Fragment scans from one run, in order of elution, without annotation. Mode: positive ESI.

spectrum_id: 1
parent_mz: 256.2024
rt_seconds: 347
MZ  RelativeIntensity
47.9542  0.18
55.0346  0.17
64.9035  0.16
128.0604  0.16
133.9975  0.14
134.1242  0.15
141.0271  0.15
141.0673  0.16
154.0725  0.18
156.0791  0.36
157.0924  0.16
158.0948  0.23
170.0938  0.20
171.1066  1.00
172.1089  0.36
173.1146  0.15
184.1143  0.64
185.0890  0.15
196.9719  0.16
198.1245  0.15
228.1461  0.16
256.2059  0.96
//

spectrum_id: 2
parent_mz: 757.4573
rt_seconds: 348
MZ  RelativeIntensity
132.9810  0.96
137.0561  1.00
199.0894  0.82
217.0671  0.84
367.1360  0.90
370.4091  0.82
377.0582  0.78
407.1692  0.65
438.5144  0.80
451.2319  0.86
455.0180  0.73
456.8327  0.67
470.3231  0.82
508.0568  0.73
512.7604  0.82
514.7093  0.71
520.1650  0.71
567.7688  0.73
611.7720  0.82
615.3909  0.76
618.3273  0.76
689.6535  1.00
//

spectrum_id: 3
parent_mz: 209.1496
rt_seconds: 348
MZ  RelativeIntensity
93.0727  0.29
107.0846  0.26
108.0895  0.24
111.1003  0.26
115.0519  0.25
123.0780  0.28
125.0978  0.27
137.0880  0.24
137.1353  0.36
138.0669  0.28
140.1162  0.28
145.0213  0.27
149.0537  0.27
152.1155  0.24
161.9633  0.27
163.1129  0.33
163.9503  0.26
168.0843  0.26
174.9790  0.24
179.1060  1.00
180.1081  0.25
194.1272  0.40
//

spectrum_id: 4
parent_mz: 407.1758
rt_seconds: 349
MZ  RelativeIntensity
107.0841  0.34
133.0568  0.48
133.0752  0.39
157.0789  0.34
171.1014  0.35
184.9943  0.50
185.0717  0.46
193.9528  0.36
203.0180  0.45
207.9540  0.42
224.9019  0.36
227.9418  0.43
234.0159  0.34
239.0576  0.36
255.9678  0.40
273.1103  0.38
276.1415  0.34
284.8988  0.39
326.0178  0.40
373.1110  0.41
405.3112  0.38
407.1806  1.00
//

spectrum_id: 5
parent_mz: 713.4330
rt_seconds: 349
MZ  RelativeIntensity
155.0673  0.83
227.1282  0.64
241.1672  0.58
261.8252  0.88
262.0926  0.84
307.0882  0.62
332.8565  0.62
333.1943  0.75
340.6986  0.66
362.6965  0.84
377.0274  0.70
384.3282  0.62
407.1744  1.00
408.1745  0.88
423.1549  0.61
444.8602  0.75
486.1096  0.59
495.7722  0.59
560.0836  0.70
564.1702  0.59
590.8201  0.59
621.1866  0.78
//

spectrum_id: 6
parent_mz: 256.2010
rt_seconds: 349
MZ  RelativeIntensity
52.0190  0.32
98.9760  0.28
118.0689  0.29
127.9681  0.22
129.0648  0.22
152.0582  0.25
156.0744  0.37
157.0789  0.21
158.0940  0.29
171.1057  1.00
172.1096  0.26
175.0870  0.21
181.0951  0.34
184.1087  0.52
184.1507  0.32
185.1141  0.22
186.0571  0.21
187.1038  0.27
198.1201  0.24
199.1232  0.24
219.0659  0.32
250.9642  0.22
//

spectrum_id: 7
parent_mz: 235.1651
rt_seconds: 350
MZ  RelativeIntensity
78.9235  0.08
94.0391  0.10
95.0462  0.20
102.9780  0.09
105.0975  0.11
115.0475  0.08
123.0407  0.11
124.0457  0.10
133.0602  0.13
135.0838  0.10
149.0590  0.09
149.0851  0.10
162.9145  0.09
163.0739  0.13
164.0853  0.09
174.9789  0.11
179.1061  1.00
180.1027  0.09
191.1438  0.10
205.1214  0.10
219.1402  0.14
235.1670  0.36
//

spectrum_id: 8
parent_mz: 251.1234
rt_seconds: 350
MZ  RelativeIntensity
55.0021  0.24
103.0538  0.22
105.0706  0.50
116.8866  0.25
120.9562  0.21
133.0660  1.00
134.0435  0.25
134.0731  0.24
135.9468  0.19
137.0607  0.25
143.0934  0.29
146.0946  0.21
155.9135  0.23
164.0827  0.26
183.9318  0.27
193.1214  0.21
194.1217  0.22
195.1158  0.28
217.0172  0.24
221.0524  0.19
233.1275  0.33
234.9545  0.22
//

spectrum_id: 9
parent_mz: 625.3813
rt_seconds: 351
MZ  RelativeIntensity
155.0598  0.10
200.1017  0.12
235.1662  0.10
241.1052  0.12
245.0712  0.10
245.0961  0.10
283.1409  0.13
287.1540  0.11
290.7369  0.11
327.0895  0.14
349.8631  0.10
390.2937  0.14
407.2021  0.13
424.4616  0.11
436.2415  0.11
535.4005  0.10
547.4185  0.10
553.2878  0.12
554.0325  0.11
592.7081  0.12
622.5909  0.13
625.3879  1.00
//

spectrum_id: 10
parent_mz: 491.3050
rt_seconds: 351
MZ  RelativeIntensity
102.0931  0.21
123.1088  0.21
137.0956  0.21
145.1003  0.19
205.0620  0.21
243.1274  0.20
257.1491  1.00
258.1501  0.35
259.1201  0.20
259.1650  0.42
288.1742  0.25
288.8969  0.21
314.8622  0.21
371.0910  0.22
380.7181  0.20
381.1347  0.21
389.2325  0.19
391.2614  0.21
392.7274  0.20
418.7602  0.20
427.1433  0.22
435.1859  0.19
//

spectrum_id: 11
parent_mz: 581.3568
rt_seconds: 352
MZ  RelativeIntensity
127.0308  0.07
135.0061  0.07
144.0902  0.08
171.0570  0.11
191.1079  0.09
199.0947  0.09
233.2033  0.09
234.8354  0.07
235.1680  0.08
243.1170  0.08
246.8847  0.08
299.1833  0.08
307.1337  0.09
320.9912  0.08
331.1758  0.08
336.1031  0.07
343.2268  0.07
421.6938  0.09
433.9951  0.08
533.1872  0.09
541.1957  0.09
581.3619  1.00
//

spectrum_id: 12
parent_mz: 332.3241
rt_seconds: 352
MZ  RelativeIntensity
91.0521  0.32
107.0881  0.28
133.0980  0.24
136.9767  0.30
160.8909  0.28
190.9099  0.33
207.0993  0.20
218.9066  0.27
225.9416  0.19
231.1047  0.25
240.2669  1.00
241.2644  0.21
242.2654  0.33
249.1353  0.21
249.1761  0.20
253.0683  0.25
273.1461  0.23
289.1439  0.26
290.8895  0.18
293.1343  0.34
318.1589  0.25
324.1083  0.24
//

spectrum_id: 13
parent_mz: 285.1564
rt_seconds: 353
MZ  RelativeIntensity
53.9824  0.42
91.0559  0.48
95.0551  0.40
99.8750  0.48
105.0660  0.92
119.0852  0.44
147.1019  0.40
159.1209  0.50
169.0832  0.48
173.0341  1.00
174.0406  0.45
185.1208  0.62
212.0204  0.41
212.1378  0.70
213.1494  0.46
217.0933  0.59
229.1089  0.53
231.9284  0.61
257.0800  0.48
264.0615  0.46
268.2080  0.41
283.1407  0.40
//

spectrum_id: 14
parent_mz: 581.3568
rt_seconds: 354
MZ  RelativeIntensity
159.1033  0.29
163.1559  0.28
173.0175  0.26
193.0361  0.31
199.0977  0.28
247.0129  0.33
250.1683  0.40
275.0805  0.28
287.1297  0.23
307.1471  0.23
308.8832  0.23
321.1374  0.34
327.8204  0.23
354.1531  0.26
365.1222  0.23
382.9515  0.26
384.1365  0.29
414.0203  0.32
517.1818  0.24
532.9987  0.26
542.4373  0.34
581.3564  1.00
//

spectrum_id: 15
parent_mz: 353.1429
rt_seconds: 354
MZ  RelativeIntensity
80.0913  0.50
125.1044  0.47
133.9813  0.42
134.0251  0.59
144.0831  0.51
147.0851  0.52
153.0463  0.48
178.9957  0.48
181.0414  0.64
193.1523  0.58
204.0600  0.58
253.1064  0.49
256.2191  0.54
264.9843  0.47
283.1408  0.47
285.0229  0.49
299.1559  0.43
299.8965  0.51
313.1869  0.50
336.3587  0.48
337.1245  0.59
353.1420  1.00
//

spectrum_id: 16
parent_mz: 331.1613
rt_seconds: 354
MZ  RelativeIntensity
109.0624  0.33
116.0617  0.15
121.0658  0.33
130.0751  0.17
150.1009  0.16
166.0799  0.14
176.1340  0.17
187.0157  0.28
191.1823  0.15
192.9366  0.14
206.2266  0.15
206.7929  0.15
213.0216  0.15
215.0542  0.16
219.0392  1.00
220.0450  0.38
220.0714  0.16
237.1072  0.14
240.2645  0.43
241.0681  0.18
284.2237  0.14
313.1764  0.18
//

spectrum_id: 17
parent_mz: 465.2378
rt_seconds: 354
MZ  RelativeIntensity
95.0920  0.19
136.9325  0.14
155.9781  0.15
184.9427  0.12
206.9160  0.14
245.1459  0.17
276.1281  0.12
286.8504  0.13
301.1421  0.14
305.0648  0.13
308.1422  0.19
316.0891  0.14
328.0764  0.14
328.1954  0.19
353.1422  0.29
354.1425  0.17
369.3141  0.14
372.8493  0.18
407.2084  0.17
447.2981  0.13
463.1846  0.14
465.2410  1.00
//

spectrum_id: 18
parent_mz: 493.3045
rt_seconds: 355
MZ  RelativeIntensity
127.0376  0.63
127.0755  0.56
155.0647  0.51
159.0783  0.44
191.9564  0.52
200.1045  0.45
212.1510  0.42
241.0742  0.52
243.1089  0.90
259.0593  0.48
259.0914  0.64
310.2036  0.53
338.2120  0.44
354.0751  0.49
356.8407  0.47
365.1566  0.43
382.2003  0.55
383.1698  0.55
387.1385  1.00
413.2918  0.51
472.3322  0.42
491.7867  0.64
//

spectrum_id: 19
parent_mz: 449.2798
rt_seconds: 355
MZ  RelativeIntensity
81.0489  0.73
122.0994  0.88
123.9561  0.82
142.0571  0.65
150.0570  0.62
156.0691  0.88
171.0674  0.62
184.9888  0.78
185.1133  0.75
186.0895  0.77
232.0680  1.00
244.9994  0.67
315.1308  0.72
337.9485  0.73
339.3110  0.73
341.2349  0.62
366.3290  0.88
377.2028  0.70
381.1624  0.82
395.7903  0.67
409.6863  0.75
447.3628  0.85
//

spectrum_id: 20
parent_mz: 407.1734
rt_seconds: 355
MZ  RelativeIntensity
92.0691  0.18
105.0669  0.17
124.0846  0.18
133.0613  1.00
140.9632  0.09
153.0956  0.20
155.0622  0.23
155.0870  0.27
166.1672  0.30
171.0961  0.26
231.1048  0.20
242.0363  0.19
245.0057  0.15
245.2176  0.21
304.1963  0.25
311.3018  0.24
327.1578  0.16
334.8236  0.18
343.1089  0.25
378.1448  0.26
405.1826  0.18
405.2565  0.93
//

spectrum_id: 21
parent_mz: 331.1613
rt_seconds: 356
MZ  RelativeIntensity
121.0679  0.23
121.1064  0.54
127.0151  0.32
149.0969  0.58
151.1097  0.41
158.0883  0.30
167.9577  0.31
171.0232  0.29
187.0107  0.31
195.0847  0.33
206.9161  0.27
207.0507  0.44
213.9843  0.31
218.9361  0.24
219.0418  1.00
221.1298  0.35
240.2728  0.70
251.1438  0.27
258.2207  0.40
278.2689  0.09
299.1663  0.24
329.1987  0.37
//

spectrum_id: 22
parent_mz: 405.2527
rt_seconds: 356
MZ  RelativeIntensity
119.0462  0.25
123.1132  0.32
133.0647  1.00
154.9706  0.25
168.8644  0.20
189.0691  0.24
199.0894  0.27
227.0950  0.29
245.1272  0.30
266.9677  0.25
270.1904  0.31
272.9128  0.27
278.8801  0.29
285.6987  0.24
292.1402  0.23
293.1413  0.23
329.8382  0.20
360.6786  0.13
367.4042  0.15
402.2672  0.29
403.2618  0.23
405.2561  0.85
//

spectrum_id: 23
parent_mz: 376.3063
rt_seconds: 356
MZ  RelativeIntensity
95.0843  0.41
102.0869  0.45
110.0392  0.39
110.0998  0.38
121.0701  0.40
121.1051  0.78
123.1132  0.74
128.1054  0.34
140.1456  0.38
145.0476  0.34
150.8945  0.34
173.1433  0.40
176.0336  0.52
181.0548  0.50
184.1721  0.44
302.2035  0.41
311.2921  1.00
312.3003  0.40
332.8671  0.41
368.3445  0.37
369.3482  0.37
370.3496  0.46
//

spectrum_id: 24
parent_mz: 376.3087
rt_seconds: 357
MZ  RelativeIntensity
48.9922  0.29
80.9379  0.34
95.0862  0.32
102.0908  0.42
121.0997  0.24
123.1151  0.28
128.1054  0.42
140.1397  0.24
141.1405  0.25
167.2002  0.25
202.1055  0.26
202.1094  0.25
202.1207  0.34
215.0425  0.32
284.2908  0.29
302.2025  0.53
303.2112  0.30
311.2942  1.00
342.2247  0.25
368.3462  0.71
369.3420  0.30
374.2920  0.26
//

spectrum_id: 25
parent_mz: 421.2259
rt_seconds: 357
MZ  RelativeIntensity
76.0155  0.24
114.0909  0.23
132.9282  0.27
146.9838  0.28
149.1319  0.28
164.9558  0.27
164.9942  0.24
190.9429  0.31
194.9101  0.31
202.1029  0.22
203.0462  0.24
221.0522  0.30
221.1268  0.23
290.1568  0.24
314.7988  0.25
321.1400  1.00
322.1406  0.28
325.0839  0.22
345.8390  0.22
348.3568  0.23
379.8381  0.32
419.2777  0.22
//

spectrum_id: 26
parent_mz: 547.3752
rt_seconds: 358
MZ  RelativeIntensity
97.8957  0.42
107.9653  0.49
115.9588  0.43
150.1302  0.42
162.9374  0.41
178.2217  0.42
192.0888  0.36
256.0822  0.28
261.0976  0.34
271.0909  0.35
278.9100  0.31
282.8596  0.32
300.9004  0.28
302.1550  0.35
325.9996  0.42
356.1042  0.41
373.1338  0.29
379.2875  0.35
391.2261  0.32
400.1064  0.43
507.8816  0.35
547.3777  1.00
//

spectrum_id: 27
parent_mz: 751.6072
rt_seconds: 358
MZ  RelativeIntensity
102.0851  0.39
173.0595  0.36
245.1771  0.44
255.0226  0.56
293.2742  0.34
302.2069  0.46
323.1703  0.42
368.3433  0.39
368.3853  0.42
385.9998  0.42
421.2200  0.35
427.9213  0.36
450.4271  0.40
468.3437  0.36
481.8182  0.40
490.8030  0.41
494.8460  0.45
628.1905  0.42
650.5405  0.38
651.5339  0.43
732.4588  0.37
751.6163  1.00
//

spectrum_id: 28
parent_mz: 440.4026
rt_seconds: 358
MZ  RelativeIntensity
102.0917  0.22
109.1005  0.03
123.1183  0.06
128.1052  0.06
283.2613  1.00
284.2628  0.16
300.2880  0.10
301.2851  0.05
340.3198  0.59
341.3211  0.07
366.3267  0.04
//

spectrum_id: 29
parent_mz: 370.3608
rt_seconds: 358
MZ  RelativeIntensity
46.9410  0.03
77.9153  0.03
77.9891  0.04
89.0763  0.04
100.1119  0.31
101.1161  0.07
116.1004  0.04
118.0342  0.04
142.1587  1.00
143.1636  0.12
146.1268  0.04
157.1039  0.04
183.0395  0.04
202.1794  0.27
203.1920  0.05
220.7453  0.04
304.8911  0.05
370.3634  0.30
//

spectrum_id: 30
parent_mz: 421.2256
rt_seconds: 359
MZ  RelativeIntensity
99.0433  0.23
146.9825  1.00
158.0908  0.23
178.9932  0.27
186.1222  0.19
214.9142  0.20
216.1297  0.28
221.0564  0.41
222.0721  0.20
222.9688  0.22
274.2198  0.20
291.2021  0.19
294.9948  0.26
298.2857  0.27
312.8772  0.20
321.1388  0.52
340.3165  0.20
392.2781  0.21
405.2549  0.21
413.1464  0.25
418.7809  0.26
421.2265  0.31
//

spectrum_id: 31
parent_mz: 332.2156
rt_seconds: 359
MZ  RelativeIntensity
91.0578  0.16
121.1030  0.13
200.1327  0.13
214.1271  0.13
225.1108  0.13
229.1462  0.24
230.1511  0.21
243.1587  0.14
244.1720  0.14
245.1682  0.15
256.1669  0.17
270.1811  0.32
271.1928  0.46
284.2708  0.14
286.2152  1.00
287.2185  0.32
298.1780  0.20
299.1820  0.13
314.2096  0.78
315.2097  0.19
316.2343  0.15
318.2054  0.14
//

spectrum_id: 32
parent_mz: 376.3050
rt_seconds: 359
MZ  RelativeIntensity
102.0901  1.00
103.0862  0.21
123.1131  0.59
128.1010  0.16
140.1421  0.15
145.0452  0.21
162.0621  0.16
163.0823  0.19
176.9910  0.15
180.1027  0.19
202.1076  0.17
203.1151  0.17
241.1423  0.18
268.2930  0.25
290.0722  0.16
302.1852  0.16
311.2926  0.46
311.7867  0.18
312.2844  0.16
313.1942  0.17
359.1457  0.19
368.3557  0.24
//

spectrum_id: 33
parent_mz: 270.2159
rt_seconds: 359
MZ  RelativeIntensity
53.0085  0.20
102.9437  0.15
103.0406  0.18
111.1193  0.25
128.0582  0.18
132.8227  0.21
138.9571  0.26
142.9982  0.26
145.8783  0.17
156.0767  0.32
167.0793  0.07
171.1029  1.00
172.0791  0.22
172.1169  0.36
178.1288  0.26
184.1093  0.50
185.1080  0.18
213.1438  0.21
218.9215  0.19
237.1471  0.28
252.2080  0.33
270.2173  0.90
//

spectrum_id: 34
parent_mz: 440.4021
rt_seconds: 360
MZ  RelativeIntensity
93.8732  0.03
94.8981  0.03
97.0962  0.03
102.0890  0.19
160.1068  0.03
184.1659  0.05
224.9287  0.03
230.1709  0.03
234.1650  0.04
271.7403  0.03
276.9955  0.03
282.2858  0.05
283.2631  1.00
284.2651  0.31
300.2877  0.12
301.2909  0.05
317.3644  0.04
340.0963  0.03
340.3199  0.76
341.3201  0.18
342.3335  0.04
440.4029  0.17
//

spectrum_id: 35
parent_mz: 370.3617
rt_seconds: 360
MZ  RelativeIntensity
48.9713  0.05
100.1114  0.27
101.1161  0.07
108.0523  0.05
132.9971  0.04
133.8593  0.04
140.9869  0.05
142.1118  0.05
142.1576  1.00
143.1595  0.07
154.8938  0.06
167.9165  0.04
179.1610  0.05
182.1411  0.05
200.0708  0.05
202.0945  0.06
202.1199  0.04
202.1770  0.20
202.9783  0.05
223.0014  0.05
290.9780  0.05
370.3621  0.24
//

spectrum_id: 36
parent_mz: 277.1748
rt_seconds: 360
MZ  RelativeIntensity
54.0263  0.22
72.0663  0.22
105.0792  0.21
115.0496  0.21
119.0897  0.25
129.0624  0.39
131.0838  0.42
137.0581  0.24
142.0752  0.35
147.0803  0.41
155.0831  0.27
159.0799  0.32
159.1104  0.26
176.1340  0.23
177.0886  0.34
179.1042  0.60
179.1290  0.23
219.1369  0.25
221.1164  0.37
235.1697  1.00
236.1774  0.39
262.1698  0.27
//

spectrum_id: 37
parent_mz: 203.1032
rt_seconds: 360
MZ  RelativeIntensity
47.9570  0.17
101.1201  0.17
101.9478  0.17
102.0872  0.16
103.0508  0.30
115.0547  0.40
117.0732  0.18
118.0407  0.15
119.0804  0.16
121.1030  0.16
128.0598  0.48
129.0724  0.18
131.0506  0.50
132.0879  0.16
133.1000  0.28
141.0754  0.24
145.0630  1.00
146.0719  0.72
146.1260  0.16
158.0683  0.16
161.0966  0.72
169.0533  0.17
//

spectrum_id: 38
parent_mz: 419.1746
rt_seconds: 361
MZ  RelativeIntensity
52.9245  0.82
97.0998  0.80
142.9910  0.87
175.0424  1.00
221.9119  0.96
231.9135  0.82
233.1792  0.61
244.9497  0.62
246.9975  0.79
256.0855  0.80
259.0627  0.70
274.9454  0.89
283.2653  0.95
290.1095  0.80
295.1383  0.86
301.1665  0.71
305.1240  0.62
313.2083  0.66
314.0542  0.73
321.0913  0.84
349.0558  0.75
399.1595  0.98
//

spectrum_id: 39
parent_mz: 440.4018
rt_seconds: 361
MZ  RelativeIntensity
90.0558  0.13
102.0966  0.15
107.0923  0.13
111.1150  0.11
121.0657  0.13
123.1141  0.16
175.0052  0.14
235.1650  0.14
261.1426  0.11
283.2632  1.00
284.2694  0.15
300.2846  0.13
301.2976  0.11
333.9938  0.16
338.1681  0.12
340.3200  0.70
349.1155  0.11
367.3431  0.11
384.3581  0.15
394.7378  0.16
438.3558  0.17
440.4063  0.23
//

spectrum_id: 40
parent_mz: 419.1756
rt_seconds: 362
MZ  RelativeIntensity
107.0861  0.25
139.1166  0.14
144.0019  0.20
145.0404  0.14
149.0930  0.16
156.9765  0.23
187.1227  0.13
202.1000  0.18
208.8992  0.14
225.1465  0.18
237.1072  0.14
256.8823  0.15
260.0791  0.14
285.1069  0.25
286.1160  0.13
295.1835  0.14
297.1008  0.16
300.0999  0.14
307.1193  0.17
321.1518  0.14
402.4707  0.15
419.1813  1.00
//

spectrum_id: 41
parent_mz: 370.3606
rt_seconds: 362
MZ  RelativeIntensity
53.0374  0.20
93.0688  0.27
95.0823  0.27
100.1118  0.40
111.9474  0.19
128.1054  0.26
133.0751  0.24
142.1566  1.00
143.1632  0.32
175.1421  0.20
195.1074  0.27
202.1709  0.31
203.1909  0.27
209.1179  0.37
209.1927  0.28
221.0883  0.21
234.1283  0.24
239.1589  0.22
245.9568  0.28
312.3492  0.19
322.3336  0.17
368.2401  0.17
//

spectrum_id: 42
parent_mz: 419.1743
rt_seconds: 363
MZ  RelativeIntensity
115.0390  0.48
146.1019  0.55
148.1128  0.62
156.0702  0.49
156.0914  0.57
159.1035  0.53
161.0981  0.62
163.1102  0.55
187.9050  0.49
198.1357  0.51
210.9149  0.49
214.9229  0.55
249.9026  0.70
260.9273  0.63
268.1749  0.53
285.1003  1.00
287.0359  0.56
308.8380  0.48
313.1976  0.50
314.2023  0.48
321.1162  0.49
321.3232  0.59
//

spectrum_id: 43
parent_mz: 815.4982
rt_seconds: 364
MZ  RelativeIntensity
188.0605  0.79
247.1883  0.68
269.8242  0.89
271.0909  0.98
271.1532  0.89
370.1601  0.89
389.1660  0.70
391.1829  0.72
453.0458  0.62
463.2448  0.79
486.8557  1.00
491.2662  0.72
535.1104  0.62
551.0990  0.66
568.3474  0.70
579.7064  0.64
630.2577  0.70
638.3585  0.79
680.0225  0.87
689.3659  0.81
798.9768  0.72
812.4911  0.72
//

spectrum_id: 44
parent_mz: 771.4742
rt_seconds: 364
MZ  RelativeIntensity
135.0056  0.17
214.1155  0.16
227.1282  0.17
228.8623  0.15
242.9726  0.14
287.1385  0.15
288.1365  0.16
295.1248  0.13
335.1482  0.16
380.8905  0.13
409.1310  0.16
419.1925  0.13
472.6917  0.13
480.7095  0.13
497.1737  0.13
534.7609  0.13
595.1727  0.14
596.6984  0.13
685.3453  0.13
758.2593  0.14
762.9636  0.14
771.4792  1.00
//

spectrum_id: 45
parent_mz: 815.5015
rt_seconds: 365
MZ  RelativeIntensity
133.0890  0.09
252.8755  0.10
276.9161  0.13
312.8351  0.12
480.2340  0.08
501.0200  0.09
501.8490  0.08
503.7637  0.08
568.3051  0.09
570.7473  0.08
583.2778  0.10
588.8141  0.08
595.6924  0.08
607.5556  0.08
634.1466  0.14
700.0738  0.10
709.1030  0.08
715.4189  0.08
729.3971  0.08
737.6615  0.08
812.4860  0.10
815.5109  1.00
//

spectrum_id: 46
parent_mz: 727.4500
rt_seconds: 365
MZ  RelativeIntensity
156.0753  0.07
205.1221  0.08
220.9228  0.08
288.0385  0.07
305.1346  0.07
331.8913  0.11
347.0989  0.08
391.2147  0.09
407.1927  0.08
451.3615  0.08
468.8999  0.07
473.4320  0.08
478.8958  0.08
479.2487  0.08
530.3422  0.10
531.1034  0.07
645.3745  0.08
659.9055  0.08
667.9933  0.08
685.6297  0.07
724.2476  0.09
727.4552  1.00
//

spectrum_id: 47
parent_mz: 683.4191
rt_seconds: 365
MZ  RelativeIntensity
183.0988  0.74
211.0510  0.70
226.9452  0.60
254.1686  0.68
262.1055  0.63
274.1079  0.63
287.1576  0.79
311.2073  0.63
315.1806  0.82
340.3203  0.95
375.1746  0.72
383.2871  0.88
412.9565  0.61
505.1093  0.65
509.7273  0.61
523.7394  0.74
548.2295  1.00
557.2515  0.61
566.7972  0.61
584.2589  0.65
637.9667  0.61
680.4491  0.61
//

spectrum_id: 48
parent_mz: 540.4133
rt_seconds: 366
MZ  RelativeIntensity
102.0108  0.06
102.0921  0.15
123.1167  0.17
128.1045  0.06
128.9788  0.06
169.1050  0.05
252.2807  0.06
283.2595  0.80
284.2664  0.23
284.8751  0.05
287.1540  0.06
297.7050  0.06
340.3174  1.00
341.3285  0.31
346.2352  0.05
366.3337  0.12
368.4553  0.06
376.4400  0.06
396.4837  0.06
451.4923  0.07
452.0930  0.06
540.4132  0.12
//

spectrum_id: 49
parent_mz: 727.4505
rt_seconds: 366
MZ  RelativeIntensity
93.0688  0.08
171.0597  0.07
199.1034  0.06
240.0216  0.07
291.2224  0.08
315.1720  0.06
331.1554  0.07
331.1807  0.10
335.1204  0.07
345.1176  0.08
345.1694  0.07
375.1936  0.06
394.2121  0.11
449.0300  0.07
449.9837  0.07
468.7574  0.06
531.2314  0.07
560.5073  0.09
565.7453  0.07
641.3364  0.10
641.3895  0.07
727.4492  1.00
//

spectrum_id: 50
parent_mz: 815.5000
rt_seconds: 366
MZ  RelativeIntensity
244.1217  0.53
287.1371  1.00
318.1059  0.80
323.8183  0.93
335.1188  0.67
353.0609  0.65
354.0977  0.62
377.0813  0.75
391.8327  0.60
428.9184  0.67
449.7895  0.62
452.9187  0.69
482.8018  0.73
483.8389  0.67
498.0480  0.56
553.0538  0.89
560.4366  0.76
601.3161  0.56
658.6887  0.64
690.3801  0.58
723.3996  0.69
812.0089  0.60
//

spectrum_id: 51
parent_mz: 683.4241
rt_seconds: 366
MZ  RelativeIntensity
111.0668  0.55
155.0637  0.55
171.0609  0.67
172.0582  0.59
183.1013  0.66
194.1856  0.56
233.2305  0.55
261.7896  0.64
287.1371  0.58
327.9324  0.63
331.1771  0.60
341.9634  0.66
368.8975  0.56
381.3487  0.63
392.1834  0.55
399.8915  0.58
402.1994  0.70
417.2832  0.71
455.4213  0.58
597.3059  0.55
597.3400  1.00
680.4827  0.55
//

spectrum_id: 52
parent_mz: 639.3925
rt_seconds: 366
MZ  RelativeIntensity
108.8835  0.14
171.0623  0.13
202.0803  0.14
243.1214  0.16
301.1353  0.14
303.1454  0.14
335.1115  0.13
336.2091  0.15
351.0890  0.13
360.2970  0.13
363.8761  0.17
391.2065  0.15
404.0257  0.21
411.0977  0.13
430.9034  0.13
432.2225  0.15
438.2851  0.13
449.1945  0.14
484.1673  0.19
499.6929  0.15
621.7668  0.14
639.3969  1.00
//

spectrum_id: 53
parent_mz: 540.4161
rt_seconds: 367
MZ  RelativeIntensity
102.0910  0.17
103.0976  0.07
123.1166  0.14
154.8615  0.06
178.0888  0.06
222.9389  0.06
251.2794  0.08
264.8417  0.07
283.0438  0.08
283.2598  0.69
284.2627  0.14
299.2730  0.06
300.2862  0.08
301.1422  0.06
308.0688  0.06
340.3189  1.00
341.3231  0.48
367.3469  0.07
383.4193  0.06
412.0950  0.06
426.7816  0.06
540.4144  0.06
//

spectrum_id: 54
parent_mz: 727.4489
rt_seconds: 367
MZ  RelativeIntensity
136.8883  0.03
155.0684  0.03
171.0622  0.08
186.0884  0.04
199.0963  0.03
200.1052  0.03
215.0894  0.05
227.1213  0.04
257.1312  0.04
287.1360  0.04
335.1252  0.04
377.9243  0.03
379.9778  0.04
413.0855  0.04
419.1750  0.08
479.2438  0.04
597.5296  0.03
641.3492  0.04
659.5112  0.04
686.4238  0.03
716.6006  0.03
727.4565  1.00
//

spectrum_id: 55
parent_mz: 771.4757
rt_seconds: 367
MZ  RelativeIntensity
157.0464  0.12
199.0950  0.10
218.8654  0.10
232.0862  0.10
259.1106  0.08
262.9470  0.11
315.1821  0.10
327.9431  0.08
362.1505  0.12
398.8890  0.07
435.2193  0.08
440.8932  0.10
456.8240  0.08
458.2247  0.08
493.1649  0.08
525.7451  0.09
532.7601  0.09
568.0768  0.08
599.0973  0.11
685.3842  0.11
757.1628  0.08
771.4848  1.00
//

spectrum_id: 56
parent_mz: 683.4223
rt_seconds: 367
MZ  RelativeIntensity
146.0682  0.04
171.0626  0.04
186.0868  0.05
199.0886  0.03
200.7808  0.04
214.1256  0.04
215.1009  0.04
243.1235  0.07
301.1353  0.03
368.9738  0.04
389.2052  0.03
389.4487  0.04
403.1978  0.04
419.2159  0.08
439.2105  0.04
539.2483  0.04
542.2846  0.04
597.3160  0.10
598.3149  0.04
598.3472  0.05
611.3231  0.06
683.4304  1.00
//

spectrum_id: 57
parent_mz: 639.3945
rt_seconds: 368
MZ  RelativeIntensity
122.0027  0.50
142.1568  0.49
186.0814  0.49
199.0939  1.00
287.8323  0.51
301.1347  0.68
301.1433  0.97
315.1861  0.51
320.1574  0.50
346.9318  0.59
350.8578  0.53
361.1904  0.70
361.2572  0.62
362.1815  0.56
376.1194  0.54
459.0687  0.56
513.2470  0.53
553.2899  0.69
554.3155  0.88
563.0121  0.52
567.3038  0.77
637.4263  0.66
//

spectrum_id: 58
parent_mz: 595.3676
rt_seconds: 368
MZ  RelativeIntensity
50.0497  0.70
111.0395  0.67
129.8664  0.65
149.0226  0.61
170.0978  0.59
186.0786  0.61
188.0387  0.70
190.0830  0.58
216.1033  0.61
218.0858  0.70
238.9743  0.59
280.0547  0.68
301.1471  1.00
313.9730  0.58
314.2199  0.81
317.2383  0.61
318.0927  0.65
390.1718  0.59
451.4541  0.55
468.9426  0.61
559.8570  0.58
593.3721  0.62
//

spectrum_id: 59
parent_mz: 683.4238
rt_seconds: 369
MZ  RelativeIntensity
117.0029  0.47
171.0534  0.45
199.0912  0.61
231.9951  0.50
232.0833  0.82
232.1076  0.43
243.1166  1.00
271.1533  0.43
297.0649  0.43
301.1356  0.46
315.1678  0.66
331.1767  0.65
404.9785  0.43
405.1534  0.65
405.1779  0.46
407.1604  0.53
419.2326  0.58
421.2365  0.46
549.1664  0.43
597.3214  0.84
599.3344  0.76
681.4923  0.72
//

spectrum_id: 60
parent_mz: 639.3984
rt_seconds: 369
MZ  RelativeIntensity
156.0748  0.07
213.1118  0.07
215.1272  0.04
261.0464  0.06
270.0041  0.05
271.1481  0.04
273.9595  0.04
279.0539  0.07
287.0057  0.05
299.1010  0.05
301.1387  0.05
361.1830  0.17
362.1864  0.05
392.1954  0.05
419.2228  0.04
442.8515  0.04
467.1902  0.04
513.2574  0.04
552.5158  0.04
553.3005  0.12
554.3022  0.06
639.4039  1.00
//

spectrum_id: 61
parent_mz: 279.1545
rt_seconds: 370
MZ  RelativeIntensity
121.0284  0.14
149.0228  1.00
150.0263  0.10
//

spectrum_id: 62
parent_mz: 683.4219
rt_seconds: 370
MZ  RelativeIntensity
139.0789  0.12
185.0833  0.10
213.1086  0.09
245.1176  0.09
284.2737  0.10
287.1368  0.10
297.0593  0.18
302.1236  0.10
307.6913  0.09
340.3200  0.20
341.3381  0.09
389.0948  0.08
405.1618  0.12
407.1518  0.11
468.2355  0.10
557.2833  0.10
595.7447  0.09
597.3398  0.12
598.3538  0.09
650.4231  0.09
678.4706  0.10
683.4316  1.00
//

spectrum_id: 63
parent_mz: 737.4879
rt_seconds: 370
MZ  RelativeIntensity
207.0161  0.71
295.1653  0.86
301.1420  0.71
306.8540  0.78
330.9884  0.71
342.1839  0.69
361.9116  0.76
367.1139  0.73
376.0843  1.00
407.2160  0.78
410.1292  0.75
413.2591  0.76
420.0235  0.71
458.2455  0.71
464.3372  0.88
570.3176  0.67
635.9310  0.73
636.2774  0.65
648.4753  0.76
686.7285  0.76
720.6924  0.73
731.6772  0.71
//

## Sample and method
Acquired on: maXis
Preparation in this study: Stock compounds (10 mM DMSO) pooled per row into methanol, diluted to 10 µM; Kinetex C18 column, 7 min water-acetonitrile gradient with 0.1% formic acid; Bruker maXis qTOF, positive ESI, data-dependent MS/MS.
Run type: standard
Extract: methanol
Dose: 10 µM
Dataset: NIH Pharmacologically Active Library
